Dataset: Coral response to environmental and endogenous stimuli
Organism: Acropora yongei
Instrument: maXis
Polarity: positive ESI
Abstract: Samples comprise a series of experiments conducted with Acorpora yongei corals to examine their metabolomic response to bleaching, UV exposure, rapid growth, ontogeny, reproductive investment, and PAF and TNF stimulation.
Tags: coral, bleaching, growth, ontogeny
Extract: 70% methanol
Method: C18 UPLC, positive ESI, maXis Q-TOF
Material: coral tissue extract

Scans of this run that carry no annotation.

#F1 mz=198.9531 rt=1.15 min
138.9538 : 999,
156.9613 : 469,
176.9784 : 459,
158.9706 : 411,
174.9723 : 401,
168.9668 : 269,
116.9348 : 233,
140.9592 : 205,
122.9485 : 203,
120.9625 : 193,
139.9530 : 162,
171.9433 : 162,
156.9813 : 160,
127.0432 : 155

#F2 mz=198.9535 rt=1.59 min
156.9633 : 999,
138.9516 : 825,
174.9719 : 632,
176.9825 : 477,
122.9483 : 348,
134.9402 : 345,
158.9707 : 335,
194.9912 : 300,
140.9610 : 255,
159.9736 : 222,
131.9551 : 197,
138.9823 : 193,
116.9288 : 177,
107.0896 : 174

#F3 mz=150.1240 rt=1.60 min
135.1050 : 999,
134.0969 : 594,
150.1254 : 564,
148.1136 : 300,
120.0812 : 199,
136.1110 : 164,
116.9339 : 160,
106.0638 : 136,
135.9468 : 134,
102.9396 : 128,
91.0517 : 122,
93.0566 : 122,
122.0946 : 118,
137.1235 : 118

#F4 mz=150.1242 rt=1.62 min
134.0977 : 999,
135.1044 : 637,
120.0822 : 315,
134.9388 : 125,
119.0788 : 107,
136.1060 : 105,
123.0994 : 103,
106.0624 : 97,
71.0832 : 95,
109.1404 : 92,
107.0711 : 84,
148.1112 : 84,
136.8463 : 76,
136.1348 : 37

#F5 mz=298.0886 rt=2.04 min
136.0621 : 999,
291.9147 : 244,
145.9347 : 240,
275.8614 : 233,
216.9056 : 230,
123.0797 : 223,
141.9711 : 213,
280.9052 : 213,
230.9333 : 206,
172.9838 : 199,
195.9088 : 196,
232.9579 : 192,
152.0610 : 189,
204.9979 : 185

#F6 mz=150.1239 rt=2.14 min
135.1039 : 999,
136.1068 : 424,
134.0957 : 372,
120.0815 : 234,
133.0869 : 218,
107.0734 : 96,
117.0547 : 89,
106.0623 : 73,
118.0667 : 73,
134.9369 : 68,
116.9277 : 61,
97.9692 : 59,
137.1281 : 49

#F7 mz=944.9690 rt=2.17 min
135.0063 : 999,
714.1740 : 983,
784.1559 : 796,
234.2382 : 711,
107.9626 : 593,
873.5908 : 576,
87.0182 : 457,
930.5831 : 457,
933.4387 : 356,
925.7993 : 288,
816.3056 : 271

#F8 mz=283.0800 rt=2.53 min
136.0623 : 999,
136.0166 : 160,
262.9306 : 160,
119.0322 : 155,
134.9256 : 153,
187.9250 : 148,
225.0736 : 146,
219.1684 : 143,
223.0925 : 143,
251.8995 : 143,
260.9176 : 141,
137.0633 : 139,
173.1304 : 139,
151.0076 : 136

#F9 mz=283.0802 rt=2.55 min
136.0623 : 999,
137.0631 : 228,
157.9177 : 92,
185.9196 : 86,
121.0984 : 85,
137.1306 : 85,
156.8891 : 85,
169.9322 : 85,
173.9352 : 81,
181.1636 : 81,
188.9110 : 81,
265.1132 : 81,
215.0629 : 78,
227.8888 : 76

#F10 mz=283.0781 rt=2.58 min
136.0615 : 999,
206.9370 : 180,
119.0397 : 141,
162.0056 : 141,
209.1185 : 141,
239.1862 : 139,
129.0904 : 134,
112.0534 : 128,
117.0913 : 126,
179.0029 : 122,
160.0858 : 120,
260.9076 : 120,
180.9102 : 111,
267.8842 : 109

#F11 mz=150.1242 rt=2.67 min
135.1056 : 999,
134.0966 : 500,
120.0814 : 460,
136.1089 : 251,
106.0610 : 115,
91.0593 : 103,
104.0086 : 103,
95.0795 : 101,
107.0856 : 94,
134.9427 : 86,
94.0654 : 80,
117.0699 : 75,
123.0642 : 72,
110.0363 : 70

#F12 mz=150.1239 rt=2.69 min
135.1049 : 999,
134.0968 : 562,
120.0824 : 166,
136.1073 : 165,
122.0991 : 134,
121.0817 : 89,
117.0591 : 84,
91.0669 : 68,
115.0545 : 67,
118.0603 : 57,
133.0320 : 54,
119.0698 : 50,
137.1072 : 49,
93.0682 : 47

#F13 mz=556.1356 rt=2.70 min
136.0621 : 999,
137.0606 : 244,
136.0908 : 160,
185.0928 : 158,
207.0741 : 147,
341.1458 : 144,
454.8088 : 135,
247.0648 : 131,
365.8676 : 126,
267.1260 : 122,
354.3683 : 122,
427.8788 : 122,
533.3911 : 122,
345.8522 : 120

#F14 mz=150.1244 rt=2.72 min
135.1041 : 999,
134.0963 : 681,
136.1061 : 180,
150.1259 : 149,
106.0681 : 103,
120.0855 : 92,
116.9351 : 71,
122.0154 : 60,
93.0681 : 54,
134.9438 : 50,
122.0979 : 47,
148.1156 : 47,
91.0592 : 45,
121.0949 : 44

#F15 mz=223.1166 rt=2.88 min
144.0821 : 999,
91.0554 : 197,
117.0704 : 197,
145.0856 : 194,
137.0274 : 188,
159.9724 : 185,
194.9098 : 167,
99.9728 : 164,
101.9485 : 164,
115.0523 : 164,
170.9652 : 158,
153.9958 : 155,
118.0645 : 152,
152.9529 : 152

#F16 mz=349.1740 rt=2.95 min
161.0543 : 999,
284.7171 : 950,
232.9336 : 864,
175.1078 : 851,
191.8851 : 851,
235.8891 : 851,
269.9143 : 839,
107.0486 : 790,
123.0426 : 790,
148.1089 : 790,
132.0857 : 777,
303.1115 : 777,
217.1049 : 753,
218.0884 : 753

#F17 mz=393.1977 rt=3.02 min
152.0396 : 999,
265.9949 : 826,
155.0793 : 804,
190.0723 : 804,
149.0221 : 793,
348.9044 : 793,
309.1383 : 781,
279.3459 : 747,
199.0547 : 735,
158.1001 : 724,
167.0800 : 689,
285.9571 : 666,
129.0994 : 643,
192.0695 : 643

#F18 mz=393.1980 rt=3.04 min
129.0985 : 999,
104.0552 : 686,
383.6770 : 660,
279.1398 : 634,
168.0667 : 625,
128.0501 : 565,
186.0850 : 565,
121.0873 : 547,
111.0846 : 539,
120.0825 : 539,
313.1403 : 539,
113.0692 : 530,
270.0514 : 530,
116.0685 : 521

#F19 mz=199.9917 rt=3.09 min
140.9604 : 999,
158.9697 : 634,
122.9491 : 422,
176.9816 : 361,
156.9626 : 330,
138.9511 : 254,
101.9495 : 197,
174.9901 : 187,
174.9731 : 178,
120.9956 : 174,
128.0436 : 162,
120.9299 : 155,
139.9509 : 155,
137.9733 : 152

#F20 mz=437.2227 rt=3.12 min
407.1620 : 999,
360.3502 : 841,
165.1386 : 816,
273.0624 : 816,
144.0847 : 804,
202.0934 : 755,
216.8764 : 755,
286.3583 : 755,
348.1100 : 719,
354.8482 : 719,
368.2204 : 707,
177.0647 : 694,
289.8444 : 694,
297.9573 : 694

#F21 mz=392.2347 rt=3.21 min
306.7082 : 999,
386.2448 : 895,
175.1236 : 874,
326.7004 : 833,
335.7199 : 791,
291.1806 : 760,
363.2289 : 760,
290.7325 : 749,
242.2060 : 739,
253.1612 : 718,
315.0911 : 708,
320.7176 : 708,
330.6960 : 708,
344.7301 : 708

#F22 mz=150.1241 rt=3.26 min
135.1052 : 999,
134.0973 : 812,
120.0801 : 206,
93.0662 : 114,
136.1073 : 110,
106.0624 : 85,
121.0851 : 82,
122.0221 : 78,
122.0991 : 78,
116.9321 : 72,
108.0764 : 71,
134.9417 : 70,
119.0745 : 68,
126.9715 : 65

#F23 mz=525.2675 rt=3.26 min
429.6673 : 999,
244.1362 : 959,
306.1438 : 891,
129.1030 : 837,
241.0768 : 837,
444.4533 : 837,
486.2004 : 823,
436.2015 : 810,
455.9088 : 810,
205.0948 : 797,
219.0916 : 797,
226.1586 : 783,
258.9634 : 756,
337.1254 : 756

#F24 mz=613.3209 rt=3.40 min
438.1362 : 999,
315.2252 : 923,
129.1018 : 901,
136.0466 : 771,
301.9206 : 749,
136.0791 : 738,
598.2079 : 728,
396.1893 : 717,
325.1496 : 706,
176.0069 : 695,
540.7980 : 695,
602.3377 : 695,
298.1700 : 673,
310.9783 : 673

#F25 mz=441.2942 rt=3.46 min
185.1651 : 999,
116.0710 : 494,
213.1607 : 393,
186.1686 : 195,
229.1547 : 153,
199.1805 : 90,
187.1727 : 54,
250.0204 : 38,
199.2123 : 36,
282.9267 : 36,
157.1681 : 35,
389.8494 : 35,
231.1601 : 34,
405.2085 : 34

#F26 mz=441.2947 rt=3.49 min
185.1668 : 999,
213.1597 : 532,
116.0716 : 504,
186.1705 : 208,
229.1563 : 202,
214.1628 : 101,
117.0799 : 55,
195.1018 : 51,
349.0389 : 38,
385.1915 : 38,
369.1450 : 36,
395.1921 : 36,
86.0962 : 36,
120.0844 : 36

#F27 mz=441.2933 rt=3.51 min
185.1659 : 999,
116.0703 : 507,
213.1590 : 403,
199.1835 : 349,
229.1558 : 197,
422.1802 : 160,
330.3959 : 124,
324.1925 : 119,
187.1101 : 111,
117.0758 : 109,
230.1546 : 106,
279.0804 : 106,
139.0507 : 104,
173.1278 : 102

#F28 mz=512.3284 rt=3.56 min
171.1137 : 999,
284.1998 : 807,
143.1200 : 588,
199.1809 : 536,
116.0699 : 359,
172.1165 : 261,
229.1562 : 222,
239.1774 : 222,
285.1965 : 209,
227.1813 : 202,
173.1434 : 157,
280.9484 : 144,
335.1587 : 144,
283.0237 : 139

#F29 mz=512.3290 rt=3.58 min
171.1139 : 999,
284.1975 : 591,
143.1158 : 207,
116.0718 : 184,
172.1149 : 181,
229.1554 : 153,
173.1355 : 138,
431.3972 : 127,
330.0556 : 117,
203.1215 : 115,
231.1690 : 110,
387.9614 : 110,
293.0853 : 109,
295.0886 : 109

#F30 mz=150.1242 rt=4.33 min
135.1044 : 999,
134.0971 : 357,
136.1091 : 141,
120.0810 : 133,
121.0845 : 63,
137.1153 : 50,
119.0768 : 43,
105.0565 : 37,
122.0948 : 37,
91.0613 : 36,
106.0649 : 34,
108.9888 : 34,
100.9584 : 34,
132.0057 : 34

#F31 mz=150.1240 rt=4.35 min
135.1039 : 999,
134.0972 : 570,
120.0809 : 329,
150.1277 : 182,
136.1072 : 147,
117.0737 : 46,
93.0692 : 42,
105.0565 : 39,
134.1638 : 39,
119.9819 : 36,
120.9255 : 36,
134.9394 : 34,
135.9701 : 34,
118.0644 : 33

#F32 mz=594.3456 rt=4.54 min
576.3503 : 999,
558.3431 : 644,
104.1079 : 628,
577.3520 : 504,
132.1046 : 357,
559.3444 : 302,
578.3477 : 176,
427.2450 : 140,
559.4028 : 134,
177.1228 : 124,
547.0407 : 124,
252.1483 : 122,
193.0805 : 120,
367.1680 : 120

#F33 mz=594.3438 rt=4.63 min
576.3574 : 999,
132.1028 : 619,
104.1078 : 523,
559.3420 : 446,
558.3461 : 436,
577.3599 : 250,
200.1459 : 246,
578.3682 : 226,
420.0400 : 216,
351.9597 : 200,
497.2107 : 196,
281.1520 : 190,
289.0857 : 190,
458.3937 : 190

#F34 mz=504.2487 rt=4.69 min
177.0938 : 999,
486.2679 : 773,
305.1393 : 735,
390.7026 : 735,
341.1973 : 650,
317.1292 : 641,
180.1819 : 622,
221.0668 : 612,
295.1914 : 612,
179.0510 : 603,
120.0211 : 593,
319.1134 : 575,
423.2316 : 575,
488.3125 : 556

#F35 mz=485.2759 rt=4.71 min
412.2840 : 999,
413.2879 : 310,
430.2928 : 298,
337.2548 : 218,
320.2480 : 158,
338.2550 : 156,
448.3050 : 140,
449.3048 : 132,
371.2071 : 130,
483.2534 : 128,
277.1384 : 123,
319.2409 : 118,
153.0243 : 113,
259.1617 : 106

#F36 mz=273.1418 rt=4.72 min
244.1359 : 999,
105.0706 : 880,
108.0908 : 795,
107.0871 : 741,
203.0901 : 741,
134.0575 : 730,
213.1233 : 719,
228.9081 : 719,
223.0565 : 709,
271.2070 : 698,
238.1008 : 687,
129.0542 : 676,
252.0475 : 666,
175.1154 : 655

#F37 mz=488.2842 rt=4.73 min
413.2647 : 999,
470.2906 : 908,
412.2924 : 597,
212.1543 : 473,
123.1172 : 441,
297.1092 : 422,
187.0937 : 409,
277.1055 : 389,
289.1432 : 383,
215.1125 : 376,
311.2663 : 376,
485.3670 : 376,
275.1148 : 370,
209.0553 : 357

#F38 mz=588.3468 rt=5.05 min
184.0761 : 999,
417.1941 : 143,
211.0226 : 132,
159.1206 : 130,
104.1122 : 126,
143.0974 : 122,
129.0544 : 118,
209.0785 : 117,
180.1072 : 115,
185.0787 : 115,
447.1092 : 115,
417.0844 : 111,
363.1361 : 109,
405.3049 : 107

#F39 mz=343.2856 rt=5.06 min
240.2306 : 999,
241.2381 : 149,
173.0545 : 145,
167.0237 : 139,
184.0743 : 123,
223.1431 : 121,
154.9384 : 117,
204.9809 : 115,
269.1466 : 115,
238.9342 : 113,
105.0688 : 111,
159.9299 : 111,
183.1669 : 108,
110.9778 : 106

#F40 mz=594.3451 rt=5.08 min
104.1069 : 999,
132.1028 : 967,
576.3604 : 941,
387.9109 : 496,
221.0433 : 451,
267.1294 : 438,
257.1222 : 419,
169.0514 : 406,
271.8371 : 406,
199.1000 : 393,
500.2554 : 387,
478.7390 : 380,
231.1360 : 374,
105.0708 : 361

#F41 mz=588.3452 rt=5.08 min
184.0743 : 999,
339.0504 : 177,
387.2958 : 161,
137.0491 : 157,
530.1882 : 148,
135.0805 : 137,
477.4249 : 130,
350.2782 : 128,
423.3137 : 123,
256.1689 : 121,
337.2024 : 121,
163.1066 : 119,
178.8754 : 119,
185.0659 : 119

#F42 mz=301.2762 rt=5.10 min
240.2330 : 999,
241.2385 : 368,
183.1759 : 315,
139.0051 : 223,
184.0732 : 214,
180.0884 : 207,
157.9402 : 194,
154.0206 : 184,
151.1126 : 181,
117.0225 : 177,
96.0854 : 174,
128.0637 : 174,
97.0633 : 168,
187.0447 : 164

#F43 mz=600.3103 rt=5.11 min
184.0747 : 999,
217.0520 : 175,
367.2050 : 173,
504.1439 : 162,
337.1948 : 159,
484.9023 : 159,
410.1428 : 157,
491.0085 : 157,
353.2207 : 151,
104.1080 : 146,
311.1469 : 146,
283.1275 : 141,
239.1371 : 138,
415.9752 : 138

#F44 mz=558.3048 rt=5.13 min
184.0740 : 999,
104.1073 : 127,
185.0753 : 120,
184.1302 : 75,
211.1323 : 75,
130.9992 : 74,
137.0630 : 72,
514.2663 : 67,
473.1035 : 66,
310.0597 : 65,
316.0351 : 65,
313.9370 : 64,
331.2210 : 64,
151.1078 : 62

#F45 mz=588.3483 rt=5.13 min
184.0745 : 999,
104.1060 : 633,
185.0778 : 450,
405.3004 : 411,
188.0968 : 261,
571.3544 : 240,
106.1076 : 198,
105.1095 : 192,
253.1486 : 192,
237.1072 : 189,
530.4125 : 183,
107.9896 : 180,
188.0559 : 180,
281.1320 : 174

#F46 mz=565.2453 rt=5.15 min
439.1572 : 999,
441.1740 : 845,
427.1622 : 422,
442.1797 : 256,
277.1071 : 252,
440.1554 : 236,
177.0697 : 226,
415.1754 : 223,
281.1449 : 213,
412.1518 : 206,
253.1192 : 200,
549.3108 : 200,
171.1301 : 190,
337.1797 : 187

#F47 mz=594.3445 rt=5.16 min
132.1028 : 999,
201.0842 : 705,
104.1079 : 563,
330.0046 : 523,
442.4913 : 523,
197.0130 : 515,
123.0419 : 500,
405.2279 : 492,
423.2514 : 492,
279.1330 : 476,
323.1464 : 452,
341.9213 : 436,
402.2209 : 436,
397.1759 : 428

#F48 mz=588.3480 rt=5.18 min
184.0730 : 999,
405.3024 : 177,
104.1099 : 161,
183.1860 : 153,
254.0736 : 133,
269.0351 : 133,
175.1549 : 130,
411.9943 : 130,
503.2589 : 126,
205.0375 : 120,
185.0790 : 118,
464.7509 : 118,
466.8254 : 118,
149.1300 : 116

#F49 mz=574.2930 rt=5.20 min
184.0745 : 999,
403.2120 : 189,
185.0780 : 142,
165.0976 : 138,
501.2794 : 136,
125.0006 : 132,
137.1282 : 123,
331.1087 : 123,
488.2432 : 119,
116.0815 : 117,
224.1281 : 117,
341.8814 : 117,
395.2236 : 117,
444.9360 : 117

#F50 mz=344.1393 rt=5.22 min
156.0383 : 999,
263.1227 : 765,
228.0583 : 578,
147.0304 : 530,
293.0559 : 407,
289.1489 : 318,
311.0625 : 318,
237.0645 : 292,
185.0442 : 223,
233.0277 : 216,
191.0122 : 210,
165.0440 : 208,
173.0167 : 190,
158.9963 : 171

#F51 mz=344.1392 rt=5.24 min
156.0366 : 999,
263.1259 : 682,
147.0308 : 482,
228.0598 : 469,
293.0571 : 443,
182.9998 : 381,
158.9950 : 284,
191.0399 : 262,
138.0248 : 259,
201.0058 : 252,
254.1187 : 226,
99.0479 : 223,
208.0727 : 217,
237.0629 : 213

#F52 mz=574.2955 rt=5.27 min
184.0743 : 999,
185.0798 : 268,
509.8219 : 130,
179.0645 : 128,
376.9133 : 128,
221.1380 : 126,
339.2044 : 126,
560.3527 : 122,
261.1534 : 119,
301.1366 : 119,
104.1081 : 115,
337.2171 : 115,
105.1105 : 111,
448.9923 : 111

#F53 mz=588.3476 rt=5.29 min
184.0750 : 999,
185.0781 : 257,
134.9972 : 179,
104.1179 : 157,
179.1416 : 151,
293.2253 : 138,
490.3564 : 130,
402.1618 : 128,
237.9937 : 125,
231.1420 : 123,
164.1121 : 119,
442.0862 : 117,
334.8529 : 115,
246.0525 : 111

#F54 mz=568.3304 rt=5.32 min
442.2455 : 999,
443.2465 : 427,
104.1062 : 198,
444.2537 : 175,
389.0684 : 143,
253.1394 : 119,
309.1287 : 117,
412.2237 : 117,
373.1673 : 113,
132.1032 : 111,
475.8351 : 111,
318.9325 : 105,
430.8403 : 105,
430.2621 : 103

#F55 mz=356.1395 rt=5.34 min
275.1229 : 999,
156.0363 : 997,
228.0560 : 901,
293.0563 : 697,
356.1440 : 620,
313.1507 : 421,
147.0313 : 400,
158.9981 : 330,
237.0662 : 322,
219.0544 : 284,
155.0326 : 260,
138.0294 : 243,
201.0087 : 229,
105.0701 : 218

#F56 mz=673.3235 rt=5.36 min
215.1808 : 999,
229.1965 : 858,
239.1819 : 654,
275.2044 : 616,
257.1913 : 547,
159.1179 : 500,
349.2394 : 424,
123.0797 : 415,
175.1489 : 408,
163.0608 : 402,
107.0885 : 371,
149.0972 : 361,
187.1478 : 355,
197.1308 : 342

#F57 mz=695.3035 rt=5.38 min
533.2688 : 999,
497.2952 : 930,
467.8416 : 888,
455.1062 : 860,
104.1101 : 846,
139.0741 : 846,
356.1389 : 818,
267.1196 : 805,
358.1322 : 805,
229.1464 : 791,
158.9624 : 777,
257.1955 : 777,
455.1444 : 763,
265.1360 : 749

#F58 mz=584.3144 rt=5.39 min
184.0744 : 999,
104.1055 : 201,
566.3218 : 182,
548.3127 : 174,
298.0294 : 170,
371.0938 : 149,
407.2302 : 143,
554.2984 : 136,
232.0264 : 134,
206.1593 : 132,
567.3369 : 130,
129.0567 : 128,
450.8326 : 126,
582.7963 : 126

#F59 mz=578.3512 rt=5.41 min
560.3561 : 999,
104.1068 : 452,
132.1019 : 440,
561.3606 : 401,
465.2838 : 338,
184.0739 : 319,
178.1149 : 279,
179.0377 : 267,
447.2941 : 264,
295.1128 : 252,
237.1103 : 248,
549.2169 : 248,
251.1209 : 244,
147.1151 : 240

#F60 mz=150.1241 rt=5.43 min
135.1045 : 999,
134.0978 : 679,
120.0808 : 287,
150.1280 : 138,
136.1076 : 109,
121.0866 : 84,
107.0762 : 76,
116.9322 : 66,
105.0606 : 52,
106.0658 : 50,
108.0783 : 48,
134.9440 : 40,
119.0729 : 39,
117.0612 : 37

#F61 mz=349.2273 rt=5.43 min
215.1799 : 999,
105.0700 : 709,
119.0857 : 692,
131.0850 : 607,
133.1017 : 506,
147.1165 : 498,
161.1338 : 479,
173.1306 : 461,
187.1467 : 456,
91.0531 : 399,
239.1813 : 360,
157.1002 : 352,
175.1482 : 342,
145.1022 : 335

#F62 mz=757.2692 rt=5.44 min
321.0510 : 999,
455.1113 : 837,
437.0984 : 298,
711.2874 : 207,
311.0594 : 191,
456.1118 : 185,
293.0547 : 180,
309.0526 : 178,
551.2556 : 163,
381.0692 : 158,
279.0404 : 150,
400.0930 : 147,
537.2222 : 131,
398.1489 : 129

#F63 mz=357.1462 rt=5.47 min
228.0592 : 999,
156.0376 : 799,
293.0584 : 556,
147.0327 : 450,
237.0627 : 433,
194.0967 : 430,
267.1226 : 406,
158.9961 : 363,
170.9949 : 350,
315.1487 : 340,
127.0388 : 330,
355.1829 : 300,
175.1472 : 286,
146.9750 : 283

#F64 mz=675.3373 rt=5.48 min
673.3391 : 999,
241.1924 : 473,
173.1329 : 382,
351.2565 : 325,
215.1803 : 314,
105.0727 : 291,
164.1476 : 289,
119.0853 : 264,
259.2079 : 248,
176.1521 : 214,
217.1943 : 214,
177.1276 : 212,
301.1119 : 207,
239.1739 : 200

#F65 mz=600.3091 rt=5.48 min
184.0744 : 999,
104.1081 : 226,
474.2286 : 202,
240.0919 : 152,
392.1843 : 139,
537.3140 : 120,
206.0534 : 118,
470.2073 : 115,
291.2110 : 113,
153.0564 : 111,
178.0935 : 106,
312.1189 : 106,
565.3396 : 106,
327.0615 : 104

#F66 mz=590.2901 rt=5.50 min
184.0740 : 999,
405.2985 : 398,
331.2621 : 185,
406.3077 : 175,
349.2738 : 119,
407.3121 : 81,
185.0776 : 80,
125.0021 : 73,
468.2590 : 68,
106.0624 : 68,
213.1409 : 57,
289.2161 : 57,
485.2716 : 48,
333.2542 : 47

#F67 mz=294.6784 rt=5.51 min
184.0758 : 999,
179.1431 : 560,
124.9999 : 460,
203.1527 : 256,
158.1303 : 245,
293.1375 : 227,
180.1417 : 200,
138.0666 : 192,
104.1080 : 186,
214.9169 : 180,
235.1376 : 180,
130.0464 : 177,
149.1326 : 171,
126.0470 : 168

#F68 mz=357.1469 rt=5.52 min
276.1312 : 999,
293.0564 : 658,
228.0582 : 477,
156.0364 : 436,
315.1660 : 305,
219.0538 : 287,
195.1048 : 283,
147.0319 : 278,
311.0661 : 244,
133.1033 : 222,
131.0001 : 211,
294.0588 : 173,
182.0348 : 172,
186.0994 : 158

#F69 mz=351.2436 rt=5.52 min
161.1324 : 999,
119.0866 : 677,
133.1020 : 580,
135.1183 : 565,
107.0852 : 516,
109.0996 : 407,
105.0723 : 398,
147.1187 : 395,
259.2055 : 370,
93.0702 : 340,
148.1187 : 331,
121.1017 : 328,
163.1501 : 325,
149.1335 : 313

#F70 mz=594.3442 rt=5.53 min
468.2604 : 999,
132.1041 : 445,
428.2281 : 285,
306.1524 : 278,
386.2151 : 253,
469.2621 : 222,
347.2035 : 190,
104.1063 : 162,
178.1130 : 151,
387.2259 : 145,
406.2930 : 134,
177.0992 : 130,
363.1778 : 127,
420.1505 : 123

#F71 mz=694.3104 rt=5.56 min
555.5790 : 999,
544.9725 : 828,
355.0961 : 792,
259.2041 : 779,
351.6804 : 755,
278.1506 : 743,
441.2001 : 743,
354.0580 : 719,
405.2973 : 707,
626.7638 : 707,
589.5281 : 695,
215.0516 : 682,
321.1721 : 658,
393.1933 : 658

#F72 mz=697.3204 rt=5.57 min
391.2457 : 999,
695.3825 : 760,
383.1787 : 729,
137.0630 : 687,
247.1338 : 656,
226.9495 : 635,
265.1522 : 635,
628.3556 : 614,
275.0456 : 604,
388.1774 : 583,
423.2030 : 583,
458.2917 : 583,
432.8746 : 573,
345.2050 : 552

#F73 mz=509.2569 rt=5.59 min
132.1033 : 999,
104.1072 : 811,
215.0615 : 598,
507.2565 : 589,
123.0444 : 521,
133.9864 : 512,
255.1284 : 512,
291.1808 : 512,
351.6539 : 512,
371.8687 : 504,
266.1415 : 487,
371.7843 : 487,
279.2001 : 478,
267.0904 : 461

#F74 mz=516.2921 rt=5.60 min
184.0735 : 999,
104.1069 : 244,
185.0768 : 157,
107.0857 : 120,
333.2478 : 110,
499.3122 : 97,
121.0656 : 86,
175.0763 : 84,
410.8850 : 77,
498.2944 : 76,
105.1157 : 73,
416.8446 : 70,
197.1280 : 69,
384.3640 : 69

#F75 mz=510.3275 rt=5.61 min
104.1070 : 999,
132.1031 : 516,
374.0672 : 161,
237.0951 : 138,
195.0963 : 130,
304.1555 : 127,
124.0908 : 125,
95.0854 : 121,
170.0362 : 119,
235.0952 : 115,
151.0761 : 114,
161.0342 : 114,
146.0791 : 112,
279.1503 : 112

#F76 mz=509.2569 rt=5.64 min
132.1030 : 999,
104.1088 : 982,
156.0401 : 637,
439.1867 : 620,
255.9108 : 594,
339.2407 : 551,
287.1366 : 534,
187.0311 : 525,
305.1904 : 525,
264.1225 : 517,
191.1441 : 508,
241.9272 : 491,
263.1144 : 491,
277.1817 : 482

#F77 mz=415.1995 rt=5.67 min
119.0856 : 999,
120.0886 : 595,
135.0793 : 558,
277.1320 : 155,
139.1069 : 143,
105.0669 : 131,
291.9043 : 131,
97.0653 : 126,
107.0832 : 124,
159.0752 : 124,
293.0581 : 124,
300.8980 : 122,
103.0548 : 118,
257.0808 : 118

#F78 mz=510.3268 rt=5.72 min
132.1034 : 999,
104.1081 : 857,
215.1804 : 615,
133.1034 : 564,
335.1668 : 463,
229.1917 : 452,
438.4040 : 446,
145.1016 : 429,
257.1939 : 412,
488.8117 : 406,
205.0325 : 384,
135.0067 : 372,
95.0832 : 367,
135.0900 : 367

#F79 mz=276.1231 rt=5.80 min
156.0375 : 999,
131.0023 : 936,
149.0125 : 352,
147.0308 : 349,
191.0233 : 250,
98.9759 : 219,
119.0852 : 180,
203.0231 : 179,
105.0697 : 178,
97.0292 : 177,
177.0091 : 154,
233.0356 : 152,
158.9984 : 151,
173.0140 : 151

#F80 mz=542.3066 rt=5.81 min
184.0745 : 999,
104.1072 : 185,
185.0805 : 133,
525.3074 : 41,
199.0355 : 35,
124.9980 : 32,
524.3168 : 32,
258.1153 : 28,
135.1157 : 26,
294.1429 : 25,
119.0877 : 24,
217.0845 : 24,
357.2328 : 24,
535.2824 : 24

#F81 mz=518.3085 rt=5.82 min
184.0740 : 999,
158.9926 : 180,
185.0816 : 149,
337.1623 : 147,
122.1014 : 126,
277.2119 : 122,
327.1196 : 120,
317.2535 : 116,
239.0912 : 112,
260.2130 : 112,
261.0656 : 112,
109.1031 : 110,
104.1095 : 106,
165.0211 : 103

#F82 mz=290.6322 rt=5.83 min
184.0747 : 999,
224.1046 : 385,
180.9560 : 367,
162.9456 : 271,
192.9555 : 271,
106.0750 : 269,
117.0721 : 264,
112.9891 : 242,
240.0990 : 235,
236.9891 : 226,
222.0240 : 206,
154.9437 : 204,
139.0344 : 184,
198.9655 : 179

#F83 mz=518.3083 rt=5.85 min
184.0745 : 999,
104.1073 : 331,
124.9993 : 74,
500.3101 : 68,
501.3025 : 49,
185.0751 : 44,
458.2527 : 38,
457.2313 : 37,
311.1155 : 35,
237.1655 : 31,
98.9805 : 31,
207.1062 : 31,
123.0422 : 30,
223.0627 : 30

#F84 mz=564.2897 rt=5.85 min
505.2311 : 999,
506.2338 : 572,
104.1075 : 565,
146.9805 : 305,
378.8357 : 226,
359.2471 : 220,
562.2969 : 220,
169.0695 : 210,
264.0644 : 204,
435.2420 : 204,
507.2560 : 201,
404.3878 : 198,
277.1819 : 189,
381.2372 : 185

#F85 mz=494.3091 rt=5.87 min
184.0734 : 999,
104.1076 : 285,
311.2590 : 91,
174.1427 : 83,
161.1317 : 73,
324.3824 : 70,
476.2978 : 70,
391.1946 : 69,
147.1206 : 66,
474.2471 : 66,
258.1136 : 65,
433.3137 : 65,
105.0728 : 64,
283.1378 : 64

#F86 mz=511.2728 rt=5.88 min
175.1507 : 999,
241.1954 : 734,
259.2053 : 575,
145.1036 : 486,
351.2531 : 467,
185.1315 : 464,
133.1037 : 455,
104.1055 : 390,
309.1984 : 363,
157.1024 : 323,
159.1188 : 320,
173.1341 : 298,
105.0707 : 295,
161.1337 : 283

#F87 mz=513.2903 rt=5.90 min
259.2079 : 999,
511.2904 : 702,
241.1981 : 583,
175.1500 : 491,
173.1340 : 468,
121.1038 : 391,
95.0855 : 386,
161.1332 : 331,
351.2501 : 291,
105.0694 : 289,
135.1178 : 269,
171.1146 : 269,
163.1480 : 267,
145.1008 : 259

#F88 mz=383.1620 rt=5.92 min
302.1482 : 999,
228.0601 : 851,
237.0650 : 685,
156.0385 : 618,
293.0560 : 528,
221.1189 : 461,
259.0624 : 410,
173.1375 : 355,
279.0443 : 349,
367.1932 : 330,
381.1265 : 320,
219.0538 : 298,
311.0624 : 285,
219.0215 : 275

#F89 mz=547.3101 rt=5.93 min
184.0762 : 999,
293.0641 : 315,
109.1053 : 243,
451.4843 : 224,
359.8674 : 208,
258.1096 : 205,
144.0873 : 202,
135.0298 : 192,
267.1234 : 183,
97.0302 : 180,
150.1019 : 180,
211.1357 : 180,
121.0658 : 176,
181.0971 : 176

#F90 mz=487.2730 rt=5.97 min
391.1327 : 999,
255.1195 : 874,
377.0841 : 874,
402.1949 : 819,
209.0992 : 805,
203.0569 : 791,
155.0132 : 777,
261.0983 : 777,
291.2291 : 763,
133.1013 : 735,
170.9982 : 735,
307.1519 : 735,
353.3699 : 722,
385.1769 : 722

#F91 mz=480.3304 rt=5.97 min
104.1073 : 999,
184.0736 : 651,
124.9998 : 550,
105.1139 : 240,
331.9359 : 130,
309.2403 : 126,
151.0618 : 123,
422.2549 : 121,
98.9828 : 119,
195.1052 : 114,
155.0107 : 108,
457.2413 : 105,
123.0425 : 103,
233.1500 : 103
